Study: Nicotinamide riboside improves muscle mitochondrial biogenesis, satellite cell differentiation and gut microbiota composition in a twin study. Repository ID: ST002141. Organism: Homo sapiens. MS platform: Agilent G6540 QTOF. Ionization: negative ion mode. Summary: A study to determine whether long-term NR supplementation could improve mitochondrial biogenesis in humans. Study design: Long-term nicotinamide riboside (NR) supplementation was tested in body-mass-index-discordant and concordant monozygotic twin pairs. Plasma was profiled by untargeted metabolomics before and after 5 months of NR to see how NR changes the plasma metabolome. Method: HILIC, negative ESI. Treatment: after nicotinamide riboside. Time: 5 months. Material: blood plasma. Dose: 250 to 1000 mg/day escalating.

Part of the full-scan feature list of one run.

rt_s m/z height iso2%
559 524.995 1.0e3 -
560 418.991 1.1e3 -
560 300.991 1.1e3 -
560 569.000 1.0e3 -
561 294.989 1.2e3 -
561 324.990 1.0e3 -
561 406.993 1.0e3 -
561 480.995 9.9e2 -
562 376.989 1.2e3 -
562 396.991 1.1e3 -
562 420.996 1.1e3 -
563 418.994 1.3e3 -
564 472.998 1.2e3 -
565 416.998 1.4e3 -
565 540.993 1.3e3 -
565 474.994 1.1e3 -
565 372.996 9.9e2 -
565 517.000 9.6e2 -
565 226.993 1.4e3 -
565 508.985 1.0e3 -
565 294.986 9.9e2 -
565 444.994 9.8e2 -
566 400.994 1.2e3 -
566 564.996 1.1e3 -
566 259.001 1.0e3 -
566 450.992 1.2e3 -
566 436.991 1.2e3 -
566 632.996 1.0e3 -
566 422.993 9.7e2 -
566 542.995 9.6e2 -
567 386.992 9.8e2 -
568 308.998 1.5e3 -
568 368.986 1.1e3 -
568 334.991 1.0e3 -
568 560.998 1.0e3 -
569 322.992 1.0e3 -
570 368.991 1.3e3 -
570 324.996 1.1e3 -
570 522.998 9.8e2 -
570 218.989 1.0e3 -
571 384.992 1.1e3 -
571 437.000 9.9e2 -
571 587.002 9.6e2 -
571 342.989 1.1e3 -
572 440.995 1.3e3 -
572 548.998 1.1e3 -
572 438.997 1.0e3 -
572 394.991 1.0e3 -
573 454.994 1.1e3 -
573 744.999 1.0e3 -
573 514.997 9.7e2 -
573 316.989 1.1e3 -
573 426.988 1.1e3 -
574 339.000 1.3e3 -
574 180.988 9.7e2 -
574 396.998 9.5e2 -
574 338.992 1.3e3 -
574 296.999 1.2e3 -
574 294.985 1.2e3 -
575 487.001 1.2e3 -
575 268.987 1.2e3 -
575 432.993 9.8e2 -
576 324.992 1.2e3 -
576 604.999 1.2e3 -
576 531.003 1.1e3 -
576 464.997 1.1e3 -
576 520.999 9.9e2 -
576 500.996 1.0e3 -
577 428.998 1.1e3 -
577 588.997 1.1e3 -
577 370.992 1.0e3 -
578 372.994 1.1e3 -
578 522.997 1.1e3 -
579 422.999 1.1e3 -
579 406.993 1.2e3 -
579 350.994 1.2e3 -
579 368.986 1.1e3 -
580 300.995 1.0e3 -
581 434.996 1.2e3 -
581 388.998 1.0e3 -
581 528.998 9.6e2 -
581 374.990 1.4e3 -
581 350.989 1.2e3 -
581 382.997 9.8e2 -
582 318.989 1.0e3 -
582 230.990 1.0e3 -
582 498.997 1.0e3 -
582 344.996 9.8e2 -
582 438.995 9.6e2 -
583 294.987 1.1e3 -
583 396.993 1.1e3 -
584 341.000 1.2e3 -
584 296.995 1.1e3 -
584 336.992 1.0e3 -
585 392.988 1.0e3 -
585 532.997 1.0e3 -
585 535.000 9.9e2 -
585 416.996 1.3e3 -
585 414.998 1.1e3 -
585 300.993 1.1e3 -
586 421.000 1.1e3 -
587 316.990 1.1e3 -
587 226.993 1.1e3 -
587 648.999 1.0e3 -
587 552.996 9.9e2 -
587 453.000 9.9e2 -
587 228.993 1.2e3 -
587 544.996 1.0e3 -
587 596.998 1.0e3 -
588 436.995 9.8e2 -
588 719.006 9.6e2 -
588 356.992 1.1e3 -
588 296.998 9.9e2 -
588 619.009 9.6e2 -
590 699.004 9.8e2 -
590 344.988 9.8e2 -
591 536.998 1.0e3 -
592 452.993 1.1e3 -
592 468.990 9.9e2 -
592 306.996 9.7e2 -
592 518.997 9.6e2 -
592 422.995 1.2e3 -
592 482.997 1.0e3 -
592 420.992 1.0e3 -
593 584.994 9.8e2 -
594 256.987 1.1e3 -
594 430.992 1.1e3 -
595 268.987 1.3e3 -
595 384.994 1.0e3 -
595 326.993 1.3e3 -
595 338.999 1.1e3 -
595 520.994 1.0e3 -
596 406.993 1.2e3 -
596 432.994 1.1e3 -
596 594.998 1.1e3 -
596 550.998 1.2e3 -
596 487.000 9.9e2 -
597 454.995 1.1e3 -
597 470.995 1.0e3 -
597 294.988 1.0e3 -
598 374.992 1.2e3 -
598 244.989 1.4e3 -
598 484.995 1.1e3 -
598 291.004 1.0e3 -
598 414.995 1.0e3 -
599 687.003 1.0e3 -
599 423.000 1.2e3 -
599 334.992 1.2e3 -
599 296.995 1.1e3 -
600 544.994 1.0e3 -
600 570.999 1.0e3 -
600 538.989 9.8e2 -
601 450.998 1.1e3 -
601 218.988 1.0e3 -
601 394.989 1.2e3 -
601 475.000 9.7e2 -
602 396.995 1.1e3 -
602 502.995 9.8e2 -
603 342.984 9.5e2 -
604 500.995 1.1e3 -
604 498.996 1.0e3 -
604 324.989 1.2e3 -
604 472.996 1.1e3 -
604 466.994 1.0e3 -
604 446.994 1.0e3 -
604 566.998 9.6e2 -
605 350.992 1.2e3 -
605 320.994 1.1e3 -
605 456.995 1.0e3 -
605 372.999 1.0e3 -
606 432.992 1.0e3 -
606 400.999 9.9e2 -
607 226.994 1.2e3 -
607 562.998 1.0e3 -
608 259.003 1.2e3 -
608 314.992 1.1e3 -
608 308.999 1.0e3 -
609 340.995 1.2e3 -
609 400.995 1.1e3 -
609 374.994 1.1e3 -
609 362.990 9.6e2 -
609 308.995 1.4e3 -
609 438.995 9.9e2 -
610 422.993 1.1e3 -
610 228.992 9.7e2 -
610 336.993 1.0e3 -
610 314.987 9.6e2 -
611 394.986 1.0e3 -
611 560.991 1.0e3 -
611 498.997 9.9e2 -
612 530.997 1.1e3 -
612 410.991 9.7e2 -
612 434.996 1.1e3 -
612 450.993 1.1e3 -
612 324.993 1.0e3 -
613 338.995 1.2e3 -
613 318.985 1.1e3 -
614 504.995 1.1e3 -
614 470.995 9.7e2 -
614 534.991 9.7e2 -
614 356.994 1.3e3 -
614 380.993 1.0e3 -
614 226.995 1.0e3 -
614 455.000 9.5e2 -
615 374.990 1.3e3 -
615 516.993 1.0e3 -
615 406.991 9.7e2 -
616 368.990 1.1e3 -
616 737.004 9.6e2 -
617 384.990 1.0e3 -
617 452.996 1.2e3 -
617 576.994 1.1e3 -
617 402.995 1.0e3 -
618 356.997 1.2e3 -
618 408.993 1.1e3 -
618 518.998 1.1e3 -
618 542.997 1.0e3 -
618 344.987 1.0e3 -
618 306.999 1.0e3 -
618 422.999 9.8e2 -
619 532.995 1.1e3 -
619 322.992 1.0e3 -
620 292.987 1.0e3 -
620 350.993 1.2e3 -
620 470.991 1.1e3 -
620 226.992 9.8e2 -
621 334.994 1.1e3 -
621 588.992 1.0e3 -
621 262.993 9.8e2 -
621 487.001 1.1e3 -
622 356.993 1.1e3 -
622 426.987 1.0e3 -
623 256.986 1.2e3 -
623 438.998 1.1e3 -
623 665.011 9.9e2 -
623 537.004 1.0e3 -
623 388.995 9.7e2 -
624 386.992 9.7e2 -
624 464.999 9.6e2 -
625 438.995 1.2e3 -
625 307.000 1.1e3 -
625 534.997 1.1e3 -
625 594.993 1.0e3 -
625 322.996 9.9e2 -
625 280.986 1.3e3 -
625 340.995 1.2e3 -
625 546.999 1.1e3 -
626 388.999 1.1e3 -
626 382.996 1.2e3 -
626 431.000 9.6e2 -
626 442.993 9.6e2 -
627 390.997 1.4e3 -
627 468.993 1.1e3 -
627 508.998 1.1e3 -
628 274.991 1.0e3 -
628 406.995 1.0e3 -
628 492.997 1.0e3 -
628 386.987 1.1e3 -
628 416.998 1.0e3 -
629 404.993 1.1e3 -
629 644.994 9.5e2 -
629 537.002 1.1e3 -
631 344.983 1.3e3 -
631 450.991 1.0e3 -
631 368.988 1.0e3 -
631 342.991 9.7e2 -
631 500.998 1.1e3 -
632 680.997 1.2e3 -
632 282.997 9.9e2 -
632 466.999 1.0e3 -
633 522.997 1.1e3 -
634 418.993 1.3e3 -
634 456.994 9.9e2 -
634 412.990 9.7e2 -
634 394.981 1.2e3 -
634 410.997 1.1e3 -
634 402.996 1.0e3 -
634 885.003 9.8e2 -
635 488.996 1.3e3 -
635 475.001 1.1e3 -
635 462.997 1.0e3 -
635 394.993 1.0e3 -
635 554.997 9.7e2 -
636 450.997 1.2e3 -
636 154.974 1.2e3 -
636 490.995 1.2e3 -
636 423.001 9.8e2 -
637 542.993 1.0e3 -
637 567.003 1.0e3 -
637 380.993 9.8e2 -
637 180.989 9.7e2 -
637 482.998 9.6e2 -
638 434.997 1.1e3 -
638 486.994 9.9e2 -
639 338.993 1.3e3 -
639 540.992 1.1e3 -
639 432.995 1.0e3 -
639 480.993 9.6e2 -
639 400.995 1.3e3 -
639 382.999 1.2e3 -
639 384.996 1.1e3 -
640 420.993 1.0e3 -
641 348.994 9.7e2 -
642 372.996 1.1e3 -
643 458.991 1.2e3 -
645 1033.992 1.0e3 -
645 406.991 1.0e3 -
645 338.999 1.0e3 -
645 672.998 1.0e3 -
645 620.992 1.0e3 -
646 262.991 1.0e3 -
646 473.000 1.0e3 -
647 462.992 1.0e3 -
647 555.005 1.1e3 -
647 647.002 1.1e3 -
647 502.991 1.0e3 -
648 416.997 1.1e3 -
648 579.001 9.9e2 -
649 424.989 1.5e3 -
649 250.995 1.2e3 -
650 340.999 1.1e3 -
650 414.999 1.0e3 -
650 569.001 1.1e3 -
650 503.000 9.8e2 -
651 436.990 1.2e3 -
651 422.995 1.1e3 -
651 720.998 9.5e2 -
652 302.988 1.4e3 -
652 448.994 1.1e3 -
653 356.996 1.6e3 -
653 795.003 9.6e2 -
653 809.005 9.5e2 -
653 554.997 1.3e3 -
653 522.999 1.3e3 -
653 280.990 1.1e3 -
653 562.997 1.1e3 -
653 805.007 1.0e3 -
653 352.990 9.9e2 -
654 400.995 1.3e3 -
654 661.003 1.1e3 -
654 346.995 1.1e3 -
655 438.994 1.5e3 -
655 394.987 1.4e3 -
655 370.997 1.3e3 -
655 284.998 9.5e2 -
655 396.992 1.6e3 -
655 709.003 1.3e3 -
655 590.998 1.1e3 -
655 669.004 1.1e3 -
656 430.995 1.4e3 -
656 444.990 1.4e3 -
656 470.994 1.4e3 -
656 334.989 1.2e3 -
656 797.005 1.0e3 -
656 423.000 1.4e3 -
656 685.002 1.2e3 -
656 597.005 1.2e3 -
656 332.993 1.1e3 -
657 504.997 1.4e3 -
657 480.999 1.3e3 -
657 496.996 1.3e3 -
657 576.994 1.1e3 -
657 665.002 1.0e3 -
658 390.994 1.5e3 -
658 458.995 1.4e3 -
658 562.992 1.3e3 -
658 511.000 1.3e3 -
658 500.993 1.2e3 -
658 380.990 1.2e3 -
658 790.995 1.1e3 -
658 687.004 1.1e3 -
658 729.009 1.0e3 -
658 286.992 9.6e2 -
658 386.995 1.3e3 -
658 639.000 1.2e3 -
658 446.993 1.1e3 -
658 767.004 1.0e3 -
658 1001.009 1.0e3 -
658 302.994 9.9e2 -
659 614.997 1.6e3 -
659 548.998 1.5e3 -
659 378.994 1.4e3 -
659 518.993 1.3e3 -
659 754.993 1.3e3 -
659 312.989 1.1e3 -
659 791.008 1.1e3 -
659 781.002 1.1e3 -
659 630.990 1.0e3 -
659 284.993 1.0e3 -
659 360.994 1.5e3 -
659 643.000 1.5e3 -
659 412.995 1.3e3 -
659 250.995 1.3e3 -
659 402.995 1.2e3 -
659 352.993 1.2e3 -
659 787.003 1.1e3 -
659 861.005 1.0e3 -
659 913.003 9.9e2 -
659 328.992 9.8e2 -
659 871.007 9.7e2 -
